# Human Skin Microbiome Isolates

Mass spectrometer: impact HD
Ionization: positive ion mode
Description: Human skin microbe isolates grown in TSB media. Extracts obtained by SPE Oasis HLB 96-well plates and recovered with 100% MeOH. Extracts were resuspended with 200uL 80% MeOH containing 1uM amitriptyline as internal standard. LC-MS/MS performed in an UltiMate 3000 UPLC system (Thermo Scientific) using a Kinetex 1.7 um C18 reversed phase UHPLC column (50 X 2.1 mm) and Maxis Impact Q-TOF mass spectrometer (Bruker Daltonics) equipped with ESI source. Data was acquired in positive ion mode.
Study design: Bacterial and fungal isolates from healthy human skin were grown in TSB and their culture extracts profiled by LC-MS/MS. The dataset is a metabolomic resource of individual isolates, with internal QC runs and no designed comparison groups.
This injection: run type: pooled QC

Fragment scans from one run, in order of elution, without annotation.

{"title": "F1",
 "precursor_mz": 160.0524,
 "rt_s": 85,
 "mz": [82.9486, 92.9900, 103.0245, 115.0259, 130.0384, 130.9748, 131.0432, 132.0559, 143.0478, 160.0531],
 "intensity": [13, 31, 9, 17, 100, 14, 12, 9, 11, 21]}

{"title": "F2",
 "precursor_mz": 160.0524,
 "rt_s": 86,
 "mz": [92.9893, 103.0237, 111.9993, 115.0259, 117.0298, 130.0385, 130.9765, 132.0544, 143.0487, 160.0533],
 "intensity": [61, 15, 18, 20, 15, 100, 17, 20, 16, 29]}

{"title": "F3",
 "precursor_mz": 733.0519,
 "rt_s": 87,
 "mz": [115.0081, 130.9744, 148.9880, 167.0018, 377.0078, 386.0146, 622.0297, 623.0319, 644.0106, 645.0136],
 "intensity": [7, 3, 4, 2, 10, 2, 18, 3, 100, 11]}

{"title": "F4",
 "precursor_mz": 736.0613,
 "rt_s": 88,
 "mz": [115.0089, 130.9756, 148.9889, 167.0002, 377.0090, 602.0186, 622.0292, 623.0281, 644.0109, 645.0097],
 "intensity": [13, 25, 15, 6, 11, 5, 58, 9, 100, 14]}

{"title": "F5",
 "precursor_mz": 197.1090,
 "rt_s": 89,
 "mz": [70.0307, 72.0468, 98.0299, 100.0455, 124.0850, 141.1156, 153.0420, 154.0499, 169.1124, 197.1083],
 "intensity": [45, 13, 35, 14, 65, 16, 24, 100, 27, 42]}

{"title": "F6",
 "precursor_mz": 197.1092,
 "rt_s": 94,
 "mz": [70.0299, 72.0469, 98.0296, 124.0845, 141.1141, 153.0420, 154.0510, 155.0538, 169.1122, 197.1083],
 "intensity": [31, 13, 30, 44, 9, 18, 100, 9, 24, 48]}

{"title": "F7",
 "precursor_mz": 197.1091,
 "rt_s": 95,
 "mz": [70.0303, 72.0461, 98.0299, 112.0015, 124.0851, 141.1121, 153.0417, 154.0495, 169.1110, 197.1083],
 "intensity": [56, 21, 19, 8, 45, 11, 18, 100, 29, 27]}

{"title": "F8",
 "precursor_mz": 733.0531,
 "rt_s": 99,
 "mz": [115.0086, 130.9756, 148.9877, 167.0000, 377.0096, 386.0150, 622.0285, 623.0318, 644.0117, 645.0131],
 "intensity": [7, 7, 7, 3, 9, 3, 21, 3, 100, 11]}

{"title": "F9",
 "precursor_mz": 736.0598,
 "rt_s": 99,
 "mz": [115.0082, 130.9754, 148.9884, 167.0004, 377.0076, 602.0269, 622.0276, 623.0315, 644.0099, 645.0142],
 "intensity": [13, 24, 15, 7, 11, 6, 54, 6, 100, 16]}

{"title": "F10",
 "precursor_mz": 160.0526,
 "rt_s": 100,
 "mz": [83.9826, 92.9888, 111.9991, 115.0258, 117.0280, 130.0389, 130.9752, 132.0528, 143.0477, 160.0522],
 "intensity": [12, 28, 14, 8, 9, 100, 9, 11, 21, 31]}

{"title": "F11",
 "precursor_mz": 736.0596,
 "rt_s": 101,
 "mz": [115.0075, 130.9749, 148.9879, 167.0004, 377.0077, 602.0246, 622.0281, 623.0314, 644.0106, 645.0152],
 "intensity": [11, 16, 12, 6, 6, 5, 43, 4, 100, 14]}

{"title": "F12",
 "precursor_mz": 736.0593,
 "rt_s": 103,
 "mz": [115.0086, 130.9758, 148.9887, 167.0011, 377.0080, 602.0224, 622.0273, 623.0347, 644.0115, 645.0157],
 "intensity": [9, 17, 15, 6, 17, 5, 54, 8, 100, 16]}

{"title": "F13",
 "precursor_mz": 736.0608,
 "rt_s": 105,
 "mz": [115.0086, 130.9758, 148.9886, 167.0015, 377.0113, 602.0197, 622.0268, 623.0285, 644.0107, 645.0125],
 "intensity": [12, 23, 13, 6, 9, 5, 49, 7, 100, 21]}

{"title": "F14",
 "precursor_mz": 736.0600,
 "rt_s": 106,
 "mz": [115.0086, 130.9752, 148.9878, 167.0028, 377.0094, 622.0307, 623.0365, 644.0110, 645.0165, 646.0125],
 "intensity": [13, 19, 11, 6, 9, 45, 4, 100, 16, 4]}

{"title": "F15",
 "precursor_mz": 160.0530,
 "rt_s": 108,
 "mz": [83.9823, 92.9882, 111.9989, 112.9619, 115.0265, 130.0388, 130.9751, 132.0553, 143.0485, 160.0518],
 "intensity": [14, 47, 16, 15, 17, 100, 13, 21, 24, 25]}

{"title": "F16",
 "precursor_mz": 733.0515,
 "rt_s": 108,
 "mz": [115.0078, 130.9754, 148.9850, 167.0010, 377.0078, 386.0107, 622.0292, 623.0264, 644.0106, 645.0150],
 "intensity": [10, 6, 3, 3, 13, 3, 23, 5, 100, 11]}

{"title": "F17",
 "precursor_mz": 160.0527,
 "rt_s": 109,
 "mz": [92.9892, 112.0000, 115.0262, 117.0283, 130.0389, 131.0413, 132.0550, 143.0486, 148.9883, 160.0539],
 "intensity": [18, 12, 20, 12, 100, 13, 19, 15, 7, 19]}

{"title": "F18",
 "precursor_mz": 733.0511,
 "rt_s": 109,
 "mz": [115.0076, 130.9764, 148.9874, 167.0020, 377.0079, 602.0251, 622.0285, 623.0339, 644.0105, 645.0127],
 "intensity": [8, 6, 4, 2, 9, 3, 17, 2, 100, 9]}

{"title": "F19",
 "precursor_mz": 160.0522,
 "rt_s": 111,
 "mz": [83.9815, 92.9891, 111.9989, 115.0253, 117.0287, 130.0388, 131.0441, 132.0541, 143.0499, 160.0539],
 "intensity": [21, 82, 18, 22, 11, 100, 21, 20, 24, 21]}

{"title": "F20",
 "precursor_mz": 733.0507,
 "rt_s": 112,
 "mz": [115.0074, 130.9765, 148.9882, 167.0014, 377.0075, 602.0272, 622.0287, 623.0292, 644.0110, 645.0150],
 "intensity": [6, 5, 4, 2, 12, 3, 20, 4, 100, 15]}

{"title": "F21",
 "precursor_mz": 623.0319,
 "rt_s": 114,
 "mz": [331.9436, 393.9638, 413.9705, 415.9658, 455.9823, 475.9910, 477.9854, 540.0041, 558.0153, 623.0316],
 "intensity": [11, 24, 13, 14, 19, 16, 38, 100, 34, 89]}

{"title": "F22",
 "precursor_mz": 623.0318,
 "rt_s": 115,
 "mz": [331.9438, 393.9632, 413.9711, 415.9661, 455.9824, 475.9899, 477.9862, 540.0037, 558.0154, 623.0322],
 "intensity": [12, 22, 13, 13, 17, 22, 40, 100, 32, 93]}

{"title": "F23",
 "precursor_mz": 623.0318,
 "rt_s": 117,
 "mz": [331.9428, 393.9631, 413.9707, 415.9660, 455.9825, 475.9897, 477.9854, 540.0040, 558.0150, 623.0309],
 "intensity": [12, 19, 16, 15, 18, 20, 38, 100, 33, 88]}

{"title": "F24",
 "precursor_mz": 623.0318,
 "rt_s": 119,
 "mz": [331.9432, 393.9637, 413.9698, 415.9662, 455.9832, 475.9888, 477.9847, 540.0037, 558.0146, 623.0309],
 "intensity": [12, 21, 14, 12, 19, 21, 38, 100, 31, 90]}

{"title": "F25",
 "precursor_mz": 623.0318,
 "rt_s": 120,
 "mz": [331.9434, 393.9631, 413.9695, 415.9649, 455.9828, 475.9898, 477.9850, 540.0040, 558.0145, 623.0312],
 "intensity": [11, 21, 13, 13, 19, 22, 42, 100, 33, 92]}

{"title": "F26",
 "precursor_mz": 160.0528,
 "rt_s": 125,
 "mz": [82.9487, 83.9827, 92.9887, 111.9986, 115.0276, 130.0386, 131.0437, 132.0556, 143.0485, 160.0527],
 "intensity": [11, 14, 38, 17, 14, 100, 18, 19, 22, 27]}

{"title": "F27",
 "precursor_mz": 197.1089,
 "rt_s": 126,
 "mz": [70.0302, 72.0463, 98.0298, 100.0471, 124.0843, 141.1144, 153.0408, 154.0500, 169.1112, 197.1082],
 "intensity": [48, 13, 37, 8, 40, 9, 20, 100, 32, 37]}

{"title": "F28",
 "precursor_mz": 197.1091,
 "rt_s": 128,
 "mz": [70.0298, 72.0453, 98.0299, 100.0448, 124.0844, 141.1125, 153.0422, 154.0502, 169.1105, 197.1079],
 "intensity": [67, 16, 48, 22, 46, 16, 17, 100, 28, 33]}

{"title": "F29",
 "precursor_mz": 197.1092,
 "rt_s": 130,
 "mz": [70.0301, 72.0454, 98.0298, 124.0849, 141.1126, 153.0422, 154.0500, 169.1122, 180.0824, 197.1089],
 "intensity": [41, 17, 25, 68, 15, 25, 100, 24, 8, 39]}

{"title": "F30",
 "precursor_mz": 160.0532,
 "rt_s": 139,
 "mz": [83.9831, 92.9885, 111.9991, 112.9618, 115.0257, 117.0290, 130.0388, 132.0528, 143.0499, 160.0528],
 "intensity": [13, 47, 13, 14, 23, 21, 100, 12, 16, 35]}

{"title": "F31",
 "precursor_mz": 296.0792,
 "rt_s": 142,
 "mz": [84.9256, 168.0579, 200.0513, 236.0547, 240.0502, 254.0642, 268.0474, 268.0824, 269.0493, 296.0788],
 "intensity": [4, 7, 6, 27, 4, 4, 18, 12, 4, 100]}

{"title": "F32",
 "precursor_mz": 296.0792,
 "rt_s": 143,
 "mz": [130.9731, 168.0593, 200.0516, 236.0550, 237.0595, 254.0636, 268.0470, 268.0785, 269.0512, 296.0789],
 "intensity": [3, 10, 7, 28, 7, 3, 26, 4, 3, 100]}

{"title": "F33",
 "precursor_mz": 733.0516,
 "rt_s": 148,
 "mz": [115.0076, 130.9748, 148.9877, 167.0002, 377.0085, 386.0214, 622.0286, 623.0320, 644.0111, 645.0179],
 "intensity": [9, 9, 5, 4, 12, 3, 19, 4, 100, 12]}

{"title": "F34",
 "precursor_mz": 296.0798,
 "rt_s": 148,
 "mz": [148.9871, 168.0605, 200.0512, 236.0532, 240.0463, 254.0630, 268.0461, 268.0839, 296.0799],
 "intensity": [6, 12, 6, 43, 7, 4, 25, 10, 100]}

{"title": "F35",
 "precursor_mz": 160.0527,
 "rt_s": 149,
 "mz": [92.9891, 111.9996, 115.0245, 117.0289, 130.0385, 130.9755, 131.0423, 132.0554, 143.0479, 160.0531],
 "intensity": [35, 18, 18, 22, 100, 18, 16, 22, 30, 28]}

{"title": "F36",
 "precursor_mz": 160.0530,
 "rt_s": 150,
 "mz": [83.9810, 92.9890, 98.9441, 115.0256, 130.0389, 130.9745, 132.0556, 143.0490, 148.9868, 160.0542],
 "intensity": [13, 26, 9, 19, 100, 17, 17, 11, 8, 29]}

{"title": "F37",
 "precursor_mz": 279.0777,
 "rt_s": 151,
 "mz": [92.0182, 108.0153, 122.0440, 124.0598, 125.0636, 155.9877, 186.0125, 204.0247, 213.0950, 279.0780],
 "intensity": [25, 64, 8, 100, 6, 47, 29, 54, 20, 13]}

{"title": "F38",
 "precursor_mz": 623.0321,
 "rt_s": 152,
 "mz": [331.9440, 393.9648, 413.9688, 415.9670, 455.9824, 475.9899, 477.9848, 540.0038, 558.0147, 623.0315],
 "intensity": [11, 21, 13, 15, 20, 21, 35, 100, 31, 95]}

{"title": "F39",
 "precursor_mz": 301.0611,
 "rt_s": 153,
 "mz": [130.9760, 145.0376, 146.0446, 155.9869, 180.0186, 204.0254, 207.9920, 226.0091, 279.0759, 301.0608],
 "intensity": [3, 11, 3, 9, 3, 5, 5, 10, 5, 100]}

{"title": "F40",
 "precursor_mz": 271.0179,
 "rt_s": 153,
 "mz": [65.0031, 80.0165, 92.0181, 108.0153, 109.0185, 110.0311, 115.9995, 155.9880, 156.9907, 157.9852],
 "intensity": [4, 3, 51, 100, 5, 7, 12, 75, 3, 3]}

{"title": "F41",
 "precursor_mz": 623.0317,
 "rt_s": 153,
 "mz": [331.9437, 393.9630, 413.9698, 415.9673, 455.9821, 475.9901, 477.9855, 540.0035, 558.0140, 623.0316],
 "intensity": [10, 19, 11, 15, 19, 22, 38, 100, 31, 91]}

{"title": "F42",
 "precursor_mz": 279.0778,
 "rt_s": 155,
 "mz": [92.0180, 108.0152, 122.0439, 124.0599, 125.0626, 155.9880, 186.0126, 204.0248, 213.0955, 279.0778],
 "intensity": [28, 66, 10, 100, 6, 43, 28, 54, 21, 10]}

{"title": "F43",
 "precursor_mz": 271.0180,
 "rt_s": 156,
 "mz": [65.0031, 92.0180, 93.0214, 108.0152, 109.0192, 110.0309, 115.9995, 130.9754, 155.9878, 156.9907],
 "intensity": [6, 49, 3, 100, 5, 6, 13, 3, 69, 4]}

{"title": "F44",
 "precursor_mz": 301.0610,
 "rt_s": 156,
 "mz": [124.0621, 145.0364, 155.9845, 180.0231, 204.0246, 207.9973, 226.0068, 301.0607],
 "intensity": [4, 19, 5, 4, 5, 6, 10, 100]}

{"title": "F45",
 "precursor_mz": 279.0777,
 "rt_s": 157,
 "mz": [92.0180, 108.0152, 122.0441, 124.0599, 125.0624, 155.9880, 186.0126, 204.0246, 213.0956, 279.0773],
 "intensity": [29, 65, 10, 100, 6, 38, 23, 48, 19, 8]}

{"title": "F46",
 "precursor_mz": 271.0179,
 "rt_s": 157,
 "mz": [65.0032, 80.0162, 92.0181, 93.0218, 108.0153, 109.0184, 110.0312, 115.9994, 155.9879, 156.9909],
 "intensity": [5, 3, 49, 3, 100, 5, 8, 13, 72, 4]}

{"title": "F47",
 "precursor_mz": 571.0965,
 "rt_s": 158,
 "mz": [155.9877, 226.0092, 293.0001, 294.9940, 301.0613, 302.0636, 303.0624, 344.9871, 362.9993, 401.0206],
 "intensity": [3, 5, 17, 3, 100, 23, 6, 5, 8, 3]}

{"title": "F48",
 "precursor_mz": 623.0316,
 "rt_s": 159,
 "mz": [331.9438, 393.9634, 413.9704, 415.9664, 455.9839, 475.9903, 477.9849, 540.0041, 558.0148, 623.0318],
 "intensity": [11, 18, 13, 13, 20, 19, 33, 100, 32, 97]}

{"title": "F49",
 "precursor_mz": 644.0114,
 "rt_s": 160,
 "mz": [86.0283, 115.0573, 127.0605, 155.0605, 171.0548, 254.0950, 644.0088],
 "intensity": [6, 9, 9, 6, 11, 5, 100]}

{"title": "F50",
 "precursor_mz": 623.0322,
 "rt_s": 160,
 "mz": [331.9431, 393.9637, 413.9701, 415.9663, 455.9819, 475.9902, 477.9851, 540.0039, 558.0156, 623.0316],
 "intensity": [10, 20, 14, 12, 17, 19, 34, 100, 30, 86]}

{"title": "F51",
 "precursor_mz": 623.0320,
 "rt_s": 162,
 "mz": [331.9427, 393.9632, 413.9711, 415.9659, 455.9829, 475.9893, 477.9851, 540.0028, 558.0143, 623.0317],
 "intensity": [12, 19, 13, 12, 17, 23, 35, 100, 29, 88]}

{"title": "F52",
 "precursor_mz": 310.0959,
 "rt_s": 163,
 "mz": [182.0399, 210.0369, 210.0729, 211.0407, 211.0781, 238.0700, 239.0740, 282.0634, 283.0667, 310.0948],
 "intensity": [13, 33, 22, 6, 4, 100, 14, 68, 9, 50]}

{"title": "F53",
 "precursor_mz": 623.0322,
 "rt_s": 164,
 "mz": [331.9435, 393.9627, 413.9715, 415.9675, 455.9824, 475.9899, 477.9850, 540.0042, 558.0148, 623.0308],
 "intensity": [10, 23, 13, 13, 20, 21, 38, 99, 32, 100]}

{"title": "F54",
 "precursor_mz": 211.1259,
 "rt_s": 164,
 "mz": [70.0304, 86.0651, 98.0290, 114.0624, 122.9958, 138.1020, 154.0505, 155.1319, 183.1275, 211.1267],
 "intensity": [46, 31, 56, 44, 14, 100, 82, 18, 43, 88]}

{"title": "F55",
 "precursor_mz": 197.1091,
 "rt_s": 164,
 "mz": [70.0298, 72.0450, 98.0294, 100.0457, 124.0848, 141.1150, 153.0426, 154.0497, 169.1105, 197.1082],
 "intensity": [35, 18, 53, 11, 56, 22, 12, 100, 44, 51]}

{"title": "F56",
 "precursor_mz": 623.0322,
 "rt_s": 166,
 "mz": [331.9435, 393.9638, 413.9696, 415.9667, 455.9838, 475.9905, 477.9861, 540.0036, 558.0144, 623.0315],
 "intensity": [14, 20, 14, 14, 21, 22, 40, 100, 32, 97]}

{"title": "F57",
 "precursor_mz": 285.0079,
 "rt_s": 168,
 "mz": [65.0030, 80.0157, 92.0180, 108.0152, 109.0184, 110.0309, 129.9902, 155.9879, 156.9911, 157.9851],
 "intensity": [4, 3, 47, 100, 5, 7, 11, 81, 4, 3]}

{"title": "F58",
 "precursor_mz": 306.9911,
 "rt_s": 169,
 "mz": [108.0157, 112.9639, 155.9897, 182.0377, 210.0372, 210.0721, 238.0701, 239.0744, 282.0632, 306.9867],
 "intensity": [7, 9, 8, 14, 17, 19, 100, 10, 45, 15]}

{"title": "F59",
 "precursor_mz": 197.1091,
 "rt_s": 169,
 "mz": [70.0298, 72.0475, 98.0299, 124.0856, 126.0531, 141.1140, 153.0424, 154.0504, 169.1120, 197.1074],
 "intensity": [30, 8, 37, 56, 6, 23, 14, 100, 39, 29]}

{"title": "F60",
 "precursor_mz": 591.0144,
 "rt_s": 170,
 "mz": [155.9879, 285.0082, 287.0068, 306.9905, 307.9930, 308.9890, 358.9795, 360.9759, 376.9914, 378.9884],
 "intensity": [23, 11, 4, 100, 12, 36, 11, 4, 16, 6]}

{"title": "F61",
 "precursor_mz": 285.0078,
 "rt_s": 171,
 "mz": [65.0029, 80.0161, 92.0181, 108.0151, 109.0184, 110.0312, 129.9903, 131.9877, 155.9878, 156.9905],
 "intensity": [6, 3, 46, 100, 5, 7, 10, 3, 70, 4]}

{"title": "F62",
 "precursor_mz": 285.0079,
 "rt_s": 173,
 "mz": [65.0033, 80.0160, 92.0181, 93.0216, 108.0151, 109.0184, 110.0311, 129.9904, 155.9879, 156.9922],
 "intensity": [5, 3, 55, 3, 100, 5, 7, 9, 69, 3]}

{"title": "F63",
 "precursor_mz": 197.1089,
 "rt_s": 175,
 "mz": [70.0301, 72.0455, 98.0295, 124.0847, 137.0469, 141.1141, 153.0423, 154.0503, 169.1113, 197.1092],
 "intensity": [47, 18, 31, 48, 15, 19, 21, 100, 30, 50]}

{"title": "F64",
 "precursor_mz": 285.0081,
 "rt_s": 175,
 "mz": [92.0184, 93.0211, 96.0137, 108.0154, 109.0179, 110.0313, 129.9910, 155.9878, 156.9879, 164.9620],
 "intensity": [40, 6, 4, 100, 5, 6, 9, 75, 4, 7]}

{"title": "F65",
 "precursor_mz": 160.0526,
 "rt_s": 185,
 "mz": [82.9472, 92.9888, 115.0267, 130.0380, 130.9779, 131.0440, 132.0533, 143.0481, 148.9884, 160.0526],
 "intensity": [14, 35, 23, 100, 13, 21, 16, 25, 13, 28]}

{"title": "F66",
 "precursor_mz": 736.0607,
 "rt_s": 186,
 "mz": [115.0087, 130.9763, 148.9877, 166.9993, 377.0078, 602.0168, 622.0271, 623.0341, 644.0104, 645.0107],
 "intensity": [12, 22, 14, 8, 17, 6, 60, 11, 100, 15]}

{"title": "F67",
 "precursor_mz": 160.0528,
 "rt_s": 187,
 "mz": [92.9890, 98.9912, 115.0251, 117.0283, 130.0389, 131.0439, 132.0551, 142.0399, 143.0491, 160.0523],
 "intensity": [19, 7, 7, 11, 100, 10, 17, 16, 32, 27]}

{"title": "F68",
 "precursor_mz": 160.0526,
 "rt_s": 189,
 "mz": [83.9820, 92.9892, 117.0284, 118.0374, 130.0383, 130.9757, 131.0414, 132.0544, 143.0482, 160.0528],
 "intensity": [14, 38, 13, 11, 100, 11, 16, 22, 29, 31]}

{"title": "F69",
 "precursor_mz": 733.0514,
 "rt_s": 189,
 "mz": [115.0083, 130.9756, 148.9875, 167.0003, 377.0088, 602.0162, 622.0276, 623.0294, 644.0114, 645.0144],
 "intensity": [10, 7, 8, 4, 9, 3, 26, 3, 100, 11]}

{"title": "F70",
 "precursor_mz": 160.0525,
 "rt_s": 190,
 "mz": [82.9485, 83.9829, 92.9893, 115.0257, 117.0297, 130.0389, 131.0438, 132.0539, 143.0471, 160.0523],
 "intensity": [8, 8, 21, 26, 17, 100, 10, 18, 8, 32]}

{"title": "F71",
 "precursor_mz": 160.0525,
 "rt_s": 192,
 "mz": [92.9888, 111.9998, 115.0241, 117.0288, 121.0073, 130.0385, 131.0440, 132.0552, 143.0466, 160.0521],
 "intensity": [35, 5, 7, 13, 6, 100, 18, 26, 25, 18]}

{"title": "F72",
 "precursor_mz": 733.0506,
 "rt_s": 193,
 "mz": [115.0097, 130.9751, 148.9876, 377.0094, 602.0217, 622.0293, 623.0285, 644.0104, 645.0155, 646.0217],
 "intensity": [9, 8, 5, 14, 3, 26, 3, 100, 12, 3]}

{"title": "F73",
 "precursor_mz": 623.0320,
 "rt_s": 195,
 "mz": [393.9632, 413.9704, 415.9671, 455.9821, 475.9885, 477.9846, 540.0037, 541.0046, 558.0146, 623.0314],
 "intensity": [21, 14, 13, 18, 19, 40, 100, 12, 32, 97]}

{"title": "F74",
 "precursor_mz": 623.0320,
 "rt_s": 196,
 "mz": [331.9434, 393.9633, 413.9697, 415.9665, 455.9825, 475.9879, 477.9848, 540.0043, 558.0153, 623.0325],
 "intensity": [11, 24, 14, 14, 19, 24, 39, 100, 33, 100]}

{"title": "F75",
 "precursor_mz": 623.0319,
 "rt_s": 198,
 "mz": [331.9425, 393.9636, 413.9718, 415.9663, 455.9822, 475.9897, 477.9853, 540.0039, 558.0153, 623.0315],
 "intensity": [12, 21, 13, 14, 19, 21, 40, 100, 31, 88]}

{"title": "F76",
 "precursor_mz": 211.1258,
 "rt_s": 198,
 "mz": [70.0301, 86.0631, 98.0294, 114.0628, 122.9954, 138.1019, 154.0505, 155.1306, 183.1284, 211.1252],
 "intensity": [61, 28, 74, 37, 19, 60, 91, 17, 54, 100]}

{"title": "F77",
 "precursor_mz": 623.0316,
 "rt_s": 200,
 "mz": [331.9435, 393.9636, 413.9726, 415.9651, 455.9822, 475.9884, 477.9849, 540.0043, 558.0148, 623.0311],
 "intensity": [13, 21, 16, 13, 21, 22, 38, 100, 34, 93]}

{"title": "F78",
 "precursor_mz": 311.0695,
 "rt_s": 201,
 "mz": [92.0181, 108.0153, 154.0374, 155.0451, 155.9879, 156.0533, 173.0365, 218.0051, 245.0876, 311.0694],
 "intensity": [16, 40, 11, 7, 36, 100, 10, 9, 13, 16]}

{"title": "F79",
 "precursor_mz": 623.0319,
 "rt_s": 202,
 "mz": [311.0694, 393.9633, 413.9709, 415.9662, 455.9820, 475.9894, 477.9848, 540.0040, 558.0148, 623.0318],
 "intensity": [50, 23, 14, 14, 20, 21, 41, 100, 34, 95]}

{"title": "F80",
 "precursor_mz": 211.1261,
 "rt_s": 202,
 "mz": [70.0303, 86.0643, 98.0297, 110.0305, 114.0636, 138.1024, 154.0506, 155.1304, 183.1279, 211.1256],
 "intensity": [76, 37, 78, 14, 62, 86, 64, 23, 37, 100]}

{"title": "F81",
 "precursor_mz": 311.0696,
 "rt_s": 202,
 "mz": [92.0181, 108.0154, 154.0376, 155.0449, 155.9880, 156.0535, 173.0369, 218.0052, 245.0876, 311.0693],
 "intensity": [15, 40, 11, 6, 35, 100, 10, 8, 12, 15]}

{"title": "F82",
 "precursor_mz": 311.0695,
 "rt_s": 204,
 "mz": [92.0180, 108.0153, 154.0377, 155.0451, 155.9880, 156.0535, 173.0370, 218.0047, 245.0880, 311.0690],
 "intensity": [16, 44, 12, 7, 33, 100, 9, 7, 10, 13]}

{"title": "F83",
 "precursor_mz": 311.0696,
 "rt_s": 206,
 "mz": [92.0173, 108.0149, 154.0377, 155.9879, 156.0533, 157.0565, 173.0374, 218.0047, 245.0877, 311.0669],
 "intensity": [10, 46, 15, 40, 100, 7, 7, 8, 10, 20]}

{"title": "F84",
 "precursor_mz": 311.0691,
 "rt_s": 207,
 "mz": [92.0180, 108.0145, 130.9750, 141.0281, 155.9879, 156.0532, 218.0037, 238.0691, 245.0853, 311.0700],
 "intensity": [19, 34, 10, 10, 38, 100, 9, 8, 9, 8]}

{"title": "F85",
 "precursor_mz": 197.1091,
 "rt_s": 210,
 "mz": [70.0302, 72.0460, 98.0293, 100.0451, 124.0853, 137.0474, 141.1127, 154.0508, 169.1114, 197.1094],
 "intensity": [44, 24, 42, 18, 39, 10, 21, 100, 27, 41]}

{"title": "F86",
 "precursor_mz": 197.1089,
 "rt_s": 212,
 "mz": [70.0304, 72.0459, 98.0293, 100.0465, 124.0852, 141.1147, 153.0437, 154.0493, 169.1118, 197.1085],
 "intensity": [64, 19, 56, 19, 59, 13, 12, 100, 25, 35]}

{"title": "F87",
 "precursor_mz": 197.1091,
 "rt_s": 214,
 "mz": [70.0302, 98.0297, 100.0459, 124.0854, 141.1122, 153.0418, 154.0491, 155.0527, 169.1113, 197.1078],
 "intensity": [58, 72, 14, 66, 15, 36, 100, 18, 32, 43]}

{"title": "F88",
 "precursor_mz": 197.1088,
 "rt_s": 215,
 "mz": [70.0294, 72.0463, 98.0298, 100.0453, 124.0845, 130.9747, 153.0412, 154.0499, 169.1120, 197.1096],
 "intensity": [52, 14, 57, 22, 57, 11, 24, 100, 26, 42]}

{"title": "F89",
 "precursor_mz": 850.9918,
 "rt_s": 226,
 "mz": [169.1129, 231.1512, 310.2019, 409.1995, 410.1970, 437.1930, 438.1989, 441.3007, 550.2838, 644.0090],
 "intensity": [24, 29, 14, 15, 13, 43, 15, 32, 17, 100]}

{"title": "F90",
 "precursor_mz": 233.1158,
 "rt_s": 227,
 "mz": [91.0227, 117.0418, 178.0570, 191.0655, 203.0663, 204.0735, 205.0817, 217.0834, 218.0912, 233.1161],
 "intensity": [34, 26, 32, 78, 86, 59, 46, 34, 100, 63]}

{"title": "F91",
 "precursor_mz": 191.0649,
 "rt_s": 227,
 "mz": [115.0259, 128.0348, 139.0313, 152.0390, 165.0478, 166.0511, 178.0561, 187.0331, 189.0498, 191.0654],
 "intensity": [3, 1, 1, 3, 31, 2, 5, 1, 47, 100]}

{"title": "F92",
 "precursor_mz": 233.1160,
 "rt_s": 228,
 "mz": [91.0227, 117.0418, 178.0565, 191.0659, 203.0665, 204.0738, 205.0822, 217.0836, 218.0908, 233.1157],
 "intensity": [42, 31, 32, 81, 92, 65, 54, 42, 100, 61]}

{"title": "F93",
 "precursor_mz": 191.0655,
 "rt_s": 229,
 "mz": [91.0228, 107.0199, 115.0289, 152.0374, 165.0471, 166.0514, 176.0379, 178.0555, 189.0494, 191.0656],
 "intensity": [2, 1, 2, 1, 27, 3, 2, 8, 58, 100]}

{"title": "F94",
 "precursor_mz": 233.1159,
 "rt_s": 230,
 "mz": [91.0227, 117.0418, 178.0565, 191.0655, 203.0667, 204.0735, 205.0818, 217.0832, 218.0907, 233.1162],
 "intensity": [39, 28, 35, 67, 81, 57, 47, 42, 100, 50]}

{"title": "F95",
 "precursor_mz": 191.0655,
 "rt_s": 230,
 "mz": [115.0254, 139.0288, 152.0382, 165.0480, 166.0507, 176.0416, 178.0554, 179.0626, 189.0503, 191.0655],
 "intensity": [3, 1, 3, 31, 4, 1, 10, 1, 56, 100]}

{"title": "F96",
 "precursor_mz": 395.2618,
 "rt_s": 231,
 "mz": [105.0405, 118.0587, 119.0602, 130.9753, 197.1095, 223.0327, 278.1756, 279.1785, 331.9454, 393.2076],
 "intensity": [4, 100, 12, 5, 3, 3, 12, 4, 3, 3]}

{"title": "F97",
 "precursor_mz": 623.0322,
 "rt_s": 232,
 "mz": [331.9437, 393.9636, 413.9706, 415.9662, 455.9823, 475.9894, 477.9857, 540.0046, 558.0163, 623.0320],
 "intensity": [13, 24, 14, 14, 18, 23, 38, 100, 34, 100]}

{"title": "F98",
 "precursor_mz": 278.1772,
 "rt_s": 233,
 "mz": [91.0226, 105.0402, 117.0420, 155.0617, 179.0639, 191.0655, 205.0817, 218.0909, 233.1160, 278.1768],
 "intensity": [46, 55, 64, 37, 38, 100, 54, 67, 68, 37]}

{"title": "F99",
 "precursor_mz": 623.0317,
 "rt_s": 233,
 "mz": [331.9457, 393.9633, 413.9704, 415.9663, 455.9829, 475.9897, 477.9853, 540.0039, 558.0167, 623.0311],
 "intensity": [10, 22, 12, 13, 20, 20, 36, 100, 30, 90]}

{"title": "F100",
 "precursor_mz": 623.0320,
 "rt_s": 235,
 "mz": [331.9435, 393.9623, 413.9702, 415.9657, 455.9842, 475.9885, 477.9853, 540.0040, 558.0151, 623.0317],
 "intensity": [13, 25, 13, 15, 18, 21, 38, 100, 33, 90]}
